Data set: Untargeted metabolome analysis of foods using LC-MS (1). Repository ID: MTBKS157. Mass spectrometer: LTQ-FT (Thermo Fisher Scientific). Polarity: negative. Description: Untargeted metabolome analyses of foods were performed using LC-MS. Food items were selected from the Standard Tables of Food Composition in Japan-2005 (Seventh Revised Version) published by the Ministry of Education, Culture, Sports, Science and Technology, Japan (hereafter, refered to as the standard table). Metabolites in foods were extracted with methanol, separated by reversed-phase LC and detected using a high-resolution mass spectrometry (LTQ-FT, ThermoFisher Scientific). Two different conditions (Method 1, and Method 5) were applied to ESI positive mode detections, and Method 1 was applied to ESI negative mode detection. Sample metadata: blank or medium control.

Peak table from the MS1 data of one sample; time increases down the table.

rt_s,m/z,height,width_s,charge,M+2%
3827,690.550,1.1e3,15,-,-
3827,394.604,8.6e2,35,-,-
3827,424.957,8.4e2,32,-,-
3830,389.236,1.1e3,238,-,-
3830,385.205,7.8e2,43,-,-
3832,457.203,5.0e2,55,-,-
3835,613.832,1.3e3,23,-,-
3835,1282.974,9.3e2,67,-,-
3835,789.208,9.1e2,17,-,-
3838,353.215,8.9e2,154,-,-
3838,423.224,8.7e2,64,-,-
3838,460.378,5.4e2,20,-,-
3841,424.962,7.4e2,20,-,-
3841,355.231,7.4e2,55,-,-
3841,405.267,7.3e2,47,-,-
3841,394.608,5.5e2,20,-,-
3847,435.242,1.1e3,43,-,-
3847,257.158,5.6e2,35,-,-
3847,255.160,4.9e2,18,-,-
3850,520.090,8.2e2,154,-,-
3850,333.210,7.3e2,44,-,-
3850,219.845,7.2e2,44,-,-
3850,520.968,5.8e2,67,-,-
3853,565.610,6.4e2,79,-,-
3853,299.186,4.6e2,73,-,-
3856,394.587,6.6e2,18,-,-
3856,448.542,6.4e2,154,-,-
3859,690.523,1.4e3,9,-,-
3859,613.799,1.4e3,18,-,-
3859,552.422,8.4e2,15,-,-
3859,424.940,7.9e2,20,-,-
3859,470.242,5.3e2,20,-,-
3862,564.723,1.1e3,1325,-,-
3862,1110.086,9.2e2,53,-,-
3862,519.965,6.9e2,250,-,-
3864,960.971,9.1e2,1010,-,-
3864,450.225,6.5e2,53,-,-
3870,1381.065,8.5e2,41,-,-
3870,387.221,7.6e2,56,-,-
3870,849.071,5.1e2,26,-,-
3870,447.224,4.9e2,44,-,-
3873,527.076,5.6e2,29,-,-
3873,257.176,4.8e2,50,-,-
3876,353.215,8.6e2,18,-,-
3876,502.222,5.6e2,38,-,-
3876,271.191,5.0e2,79,-,-
3879,394.600,9.3e2,41,-,-
3879,789.190,8.4e2,50,-,-
3879,842.119,5.1e2,47,-,-
3882,690.541,1.2e3,56,-,-
3882,339.236,6.5e2,82,-,-
3885,460.362,6.6e2,47,-,-
3888,219.846,8.5e2,56,-,-
3888,750.994,7.4e2,56,-,-
3888,449.382,7.0e2,99,-,-
3888,405.268,5.7e2,47,-,-
3891,502.232,8.0e2,47,-,-
3891,423.223,7.6e2,38,-,-
3891,255.160,5.5e2,35,-,-
3894,958.411,5.2e2,20,-,-
3897,359.207,5.4e2,114,-,-
3900,613.824,1.5e3,70,-,-
3900,690.555,1.3e3,15,-,-
3900,424.962,1.1e3,18,-,-
3900,552.449,8.6e2,18,-,-
3900,482.751,4.8e2,18,-,-
3900,369.210,4.8e2,38,-,-
3902,331.195,1.2e3,41,-,-
3902,516.728,7.1e2,156,-,-
3905,747.871,7.1e2,90,-,-
3908,1110.087,7.6e2,32,-,-
3908,520.970,6.2e2,41,-,-
3911,613.808,1.3e3,20,-,-
3911,317.215,1.3e3,96,-,-
3911,552.435,1.0e3,38,-,-
3911,407.283,6.6e2,101,-,-
3911,271.192,5.0e2,38,-,-
3914,1110.131,1.1e3,12,-,-
3914,385.205,1.0e3,79,-,-
3914,276.172,4.9e2,23,-,-
3917,613.794,1.5e3,23,-,-
3917,490.130,7.7e2,52,-,-
3917,1266.986,5.4e2,73,-,-
3917,484.222,4.7e2,38,-,-
3920,690.527,1.0e3,49,-,-
3920,221.843,5.0e2,70,-,-
3926,424.937,9.0e2,32,-,-
3928,403.216,1.1e3,29,-,-
3928,1381.034,9.3e2,32,-,-
3928,1104.841,5.5e2,29,-,-
3928,269.176,4.8e2,35,-,-
3931,359.262,7.3e2,58,-,-
3931,363.239,4.6e2,35,-,-
3937,257.157,9.0e2,20,-,-
3940,1110.122,1.1e3,17,-,-
3946,613.825,1.2e3,26,-,-
3946,690.549,1.2e3,17,-,-
3946,552.443,8.6e2,26,-,-
3946,394.605,8.0e2,29,-,-
3946,405.268,7.4e2,52,-,-
3946,484.222,4.9e2,20,-,-
3949,403.252,9.6e2,78,-,-
3949,375.257,6.8e2,105,-,-
3949,519.966,5.8e2,32,-,-
3952,371.226,1.4e3,119,-,-
3952,280.983,1.1e3,12,-,-
3955,479.854,1.3e3,1360,-,-
3955,275.186,5.0e2,14,-,-
3958,1354.023,1.3e3,95,-,-
3958,517.596,6.9e2,23,-,-
3958,417.231,6.0e2,90,-,-
3963,1348.941,1.3e3,69,-,-
3963,1118.885,9.0e2,717,-,-
3963,394.611,8.7e2,66,-,-
3963,451.072,7.8e2,386,-,-
3966,613.851,1.2e3,29,-,-
3966,453.252,8.3e2,87,-,-
3969,690.566,1.2e3,17,-,-
3969,789.218,9.1e2,26,-,-
3969,394.615,6.8e2,23,-,-
3969,752.568,5.8e2,32,-,-
3969,267.066,5.5e2,17,-,-
3969,271.191,4.6e2,32,-,-
3972,502.232,1.1e3,57,-,-
3972,844.094,8.1e2,728,-,-
3972,344.979,7.3e2,20,-,-
3972,341.197,4.6e2,46,-,-
3975,424.957,7.4e2,72,-,-
3978,690.551,1.3e3,29,-,-
3978,419.247,9.6e2,89,-,-
3980,257.158,1.9e3,49,-,-
3980,690.570,1.2e3,26,-,-
3980,475.214,7.7e2,52,-,-
3980,400.033,6.5e2,32,-,-
3980,449.382,6.2e2,40,-,-
3983,480.815,8.4e2,1103,-,-
3983,450.790,7.7e2,304,-,-
3983,1110.148,6.7e2,20,-,-
3986,483.724,1.4e3,1356,2,-
3986,613.819,1.0e3,23,-,-
3986,271.174,6.8e2,66,-,-
3986,453.252,5.8e2,20,-,-
3986,313.238,5.6e2,58,-,-
3989,516.235,8.7e2,1163,-,-
3989,276.168,5.5e2,29,-,-
3992,449.221,5.1e2,20,-,-
3992,460.364,4.6e2,32,-,-
3995,257.158,1.4e3,20,-,-
3995,353.215,1.3e3,161,-,-
3995,339.236,8.2e2,115,-,-
3995,520.971,6.6e2,43,-,-
3995,343.213,5.2e2,60,-,-
3998,460.380,8.0e2,69,-,-
3998,443.224,7.0e2,141,-,-
4001,385.205,9.9e2,46,-,-
4001,517.596,6.0e2,38,-,-
4003,377.218,4.8e2,20,-,-
4006,243.160,8.9e2,17,-,-
4009,453.252,9.0e2,20,-,-
4009,449.944,7.3e2,90,-,-
4009,405.231,4.9e2,37,-,-
4012,371.226,1.3e3,38,-,-
4012,331.195,9.7e2,55,-,-
4012,325.202,5.6e2,60,-,-
4012,345.210,4.7e2,26,-,-
4015,690.558,1.4e3,127,-,-
4015,219.845,7.2e2,49,-,-
4015,297.047,5.7e2,12,-,-
4018,299.187,1.0e3,46,-,-
4018,613.805,9.7e2,23,-,-
4021,552.436,8.6e2,17,-,-
4021,357.210,4.7e2,46,-,-
4024,789.196,8.9e2,34,-,-
4024,564.281,8.5e2,222,-,-
4027,1110.146,8.6e2,26,-,-
4027,1351.474,5.3e2,12,-,-
4029,562.516,1.1e3,1321,-,-
4029,361.223,8.0e2,11,-,-
4029,502.224,7.7e2,28,-,-
4029,423.223,6.4e2,43,-,-
4029,436.245,4.8e2,46,-,-
4032,690.566,1.3e3,40,-,-
4032,424.960,9.6e2,81,-,-
4032,789.209,9.2e2,20,-,-
4032,484.222,4.6e2,34,-,-
4035,613.846,1.1e3,20,-,-
4035,221.842,6.8e2,8,-,-
4035,752.565,6.4e2,46,-,-
4035,269.176,6.0e2,40,-,-
4038,1381.067,8.8e2,86,-,-
4038,920.736,6.8e2,17,-,-
4038,520.969,5.9e2,31,-,-
4038,490.129,5.4e2,28,-,-
4038,363.239,5.4e2,46,-,-
4041,613.832,1.6e3,72,-,-
4044,331.195,1.5e3,28,-,-
4044,552.446,1.2e3,26,-,-
4044,457.203,7.6e2,52,-,-
4049,690.543,9.7e2,14,-,-
4049,359.207,7.0e2,57,-,-
4049,527.076,6.4e2,28,-,-
4055,789.217,8.6e2,29,-,-
4055,451.072,7.9e2,52,-,-
4055,449.944,7.3e2,60,-,-
4055,424.972,7.0e2,46,-,-
4058,550.141,1.4e3,138,-,-
4058,375.257,8.3e2,52,-,-
4061,339.236,8.3e2,40,-,-
4061,517.597,6.1e2,46,-,-
4061,339.200,5.7e2,46,-,-
4064,373.045,1.4e3,17,-,-
4064,690.579,9.3e2,40,-,-
4067,355.231,7.1e2,75,-,-
4070,299.027,8.2e2,17,-,-
4072,371.226,1.7e3,43,-,-
4072,341.197,4.7e2,49,-,-
4075,406.902,8.0e2,95,-,-
4075,752.563,6.4e2,29,-,-
4075,421.226,6.4e2,41,-,-
4078,449.382,5.9e2,46,-,-
4078,357.210,4.7e2,46,-,-
4081,1348.941,1.4e3,81,-,-
4081,559.454,1.4e3,1237,-,-
4081,520.091,7.8e2,144,-,-
4084,613.837,1.3e3,17,-,-
4084,371.226,1.1e3,12,-,-
4084,1381.086,9.2e2,17,-,-
4087,552.440,8.7e2,41,-,-
4087,407.284,6.5e2,40,-,-
4087,343.231,4.8e2,20,-,-
4090,502.224,5.3e2,29,-,-
4093,563.544,7.7e2,15,-,-
4096,475.214,5.8e2,35,-,-
4096,450.225,5.5e2,26,-,-
4098,559.021,7.5e2,161,-,-
4098,269.176,6.6e2,70,-,-
4098,482.211,5.7e2,15,-,-
4101,613.817,1.5e3,23,-,-
4101,690.540,1.5e3,20,-,-
4101,424.954,9.4e2,29,-,-
4101,394.602,8.7e2,46,-,-
4101,325.202,5.4e2,26,-,-
4104,339.236,9.0e2,40,-,-
4104,403.252,7.0e2,67,-,-
4104,609.536,5.8e2,23,-,-
4104,271.228,5.5e2,12,-,-
4104,492.127,5.3e2,32,-,-
4107,1381.086,9.5e2,26,-,-
4107,394.610,8.6e2,64,-,-
4107,407.247,8.6e2,67,-,-
4107,339.200,7.6e2,63,-,-
4110,448.542,6.8e2,95,-,-
4110,335.204,5.8e2,15,-,-
4110,331.249,5.4e2,40,-,-
4113,520.969,7.2e2,61,-,-
4116,450.790,7.8e2,41,-,-
4116,411.234,4.6e2,87,-,-
4119,613.835,1.4e3,35,-,-
4122,373.045,2.2e3,17,1,-
4122,299.026,1.5e3,14,-,-
4122,394.615,9.2e2,20,-,-
4122,789.210,8.2e2,23,-,-
4122,405.268,8.2e2,136,-,-
4122,564.132,7.2e2,66,-,-
4122,269.176,6.6e2,46,-,-
4122,424.970,6.4e2,17,-,-
4122,343.267,5.8e2,11,-,-
4122,481.351,5.8e2,17,-,-
4124,613.847,1.2e3,20,-,-
4124,519.965,6.9e2,92,-,-
4124,552.464,6.5e2,84,-,-
4124,616.852,6.5e2,43,-,-
4127,453.253,1.1e3,95,-,-
4127,327.218,9.4e2,98,-,-
4127,1110.108,7.2e2,14,-,-
4127,457.203,6.4e2,61,-,-
4127,422.797,6.2e2,87,-,-
4130,1365.976,6.8e2,32,-,-
4130,676.602,6.3e2,23,-,-
4130,481.996,5.9e2,58,-,-
4130,570.086,5.2e2,20,-,-
4133,470.243,7.9e2,92,-,-
4133,467.232,6.9e2,89,-,-
4133,221.842,5.5e2,20,-,-
4139,353.215,1.7e3,84,-,-
4139,373.241,1.2e3,222,-,-
4139,480.174,6.3e2,20,-,-
4142,373.045,6.1e2,17,-,-
4142,515.865,5.9e2,75,-,-
4142,849.073,5.0e2,14,-,-
4145,789.210,1.0e3,29,-,-
4145,341.196,5.3e2,20,-,-
4147,407.247,1.1e3,81,-,-
4147,450.789,7.7e2,26,-,-
4150,613.848,1.2e3,14,-,-
4150,1118.888,9.6e2,95,-,-
4150,424.973,8.7e2,26,-,-
4150,394.617,7.7e2,95,-,-
4150,518.591,7.2e2,144,-,-
4150,963.545,6.4e2,49,-,-
4150,596.110,5.6e2,58,-,-
4150,422.266,5.1e2,64,-,-
4153,552.449,9.4e2,20,-,-
4153,960.972,8.2e2,35,-,-
4153,460.376,6.9e2,17,-,-
4153,311.223,5.3e2,118,-,-
4153,480.816,5.1e2,38,-,-
4156,1265.984,2.1e3,221,-,-
4156,394.607,8.0e2,38,-,-
4156,419.247,6.0e2,14,-,-
4156,287.186,6.0e2,15,-,-
4159,449.221,4.9e2,63,-,-
4162,517.225,5.2e2,26,-,-
4162,329.233,5.0e2,20,-,-
4165,325.184,4.7e2,32,-,-
4168,609.539,6.1e2,78,-,-
4171,435.242,1.6e3,81,-,-
4171,271.173,1.1e3,17,-,-
4171,552.441,8.2e2,17,-,-
4171,271.191,5.8e2,78,-,-
4171,424.955,5.7e2,20,-,-
4171,480.175,5.6e2,20,-,-
4171,271.228,5.5e2,89,-,-
4171,450.225,5.1e2,14,-,-
4174,394.602,5.1e2,23,-,-
4176,265.051,6.4e2,12,-,-
4176,638.070,5.4e2,20,-,-
4179,311.169,5.1e2,29,-,-
4179,243.160,5.0e2,40,-,-
4179,299.258,4.9e2,20,-,-
4182,1348.942,1.4e3,58,-,-
4182,269.176,8.2e2,40,-,-
4185,353.215,1.8e3,52,-,-
4185,327.218,1.1e3,61,-,-
4185,1266.989,7.0e2,58,-,-
4188,355.231,9.7e2,69,-,-
4188,417.231,8.6e2,49,-,-
4188,358.250,6.9e2,35,-,-
4188,361.223,6.2e2,185,-,-
4191,613.851,1.4e3,20,-,-
4191,690.583,1.1e3,43,-,-
4191,424.976,1.0e3,20,-,-
4191,789.239,8.3e2,20,-,-
4191,394.622,8.2e2,38,-,-
4191,479.962,5.5e2,20,-,-
4191,519.339,5.3e2,20,-,-
4194,690.565,1.4e3,81,-,-
4194,1365.977,7.7e2,49,-,-
4194,516.854,6.7e2,86,-,-
4194,1104.888,6.6e2,40,-,-
4194,520.967,6.2e2,49,-,-
4194,516.731,6.1e2,72,-,-
4194,558.588,5.8e2,17,-,-
4197,613.842,1.1e3,43,-,-
4197,424.970,8.3e2,23,-,-
4199,359.207,7.5e2,89,-,-
4199,559.601,5.1e2,14,-,-
4199,335.204,4.9e2,26,-,-
4199,520.089,4.9e2,55,-,-
4199,411.234,4.6e2,32,-,-
4202,421.263,1.7e3,293,-,-
4202,257.176,7.3e2,83,-,-
4205,325.202,8.3e2,72,-,-
4205,460.380,6.2e2,34,-,-
4205,363.239,5.9e2,69,-,-
4208,550.141,1.6e3,276,-,-
4208,482.211,6.4e2,63,-,-
4211,563.248,5.6e2,23,-,-
4220,480.175,6.0e2,32,-,-
4220,423.223,4.9e2,29,-,-
4222,290.187,1.2e3,32,-,-
4222,690.536,1.2e3,14,-,-
4222,963.544,8.2e2,77,-,-
4222,492.126,7.5e2,52,-,-
4222,450.789,7.3e2,170,-,-
4222,517.473,6.1e2,17,-,-
4225,609.539,7.2e2,31,-,-
4225,564.132,7.1e2,74,-,-
4225,269.176,7.0e2,83,-,-
4225,596.109,5.4e2,34,-,-
4225,439.219,4.9e2,32,-,-
4228,353.215,1.9e3,63,-,-
4228,613.812,1.4e3,43,-,-
4228,394.594,8.4e2,26,-,-
4228,424.948,8.0e2,14,-,-
4228,516.236,7.8e2,164,-,-
4228,552.433,7.8e2,34,-,-
4228,519.964,7.6e2,57,-,-
4228,453.271,6.8e2,37,-,-
4228,343.267,5.5e2,40,-,-
4228,1266.986,4.8e2,43,-,-
4231,339.236,1.3e3,115,-,-
4231,564.723,6.6e2,83,-,-
4231,449.382,6.0e2,23,-,-
4231,331.231,5.4e2,138,-,-
4231,219.845,5.1e2,112,-,-
4234,424.956,8.0e2,14,-,-
4234,394.602,7.7e2,40,-,-
4234,460.373,5.8e2,17,-,-
4234,450.225,5.7e2,37,-,-
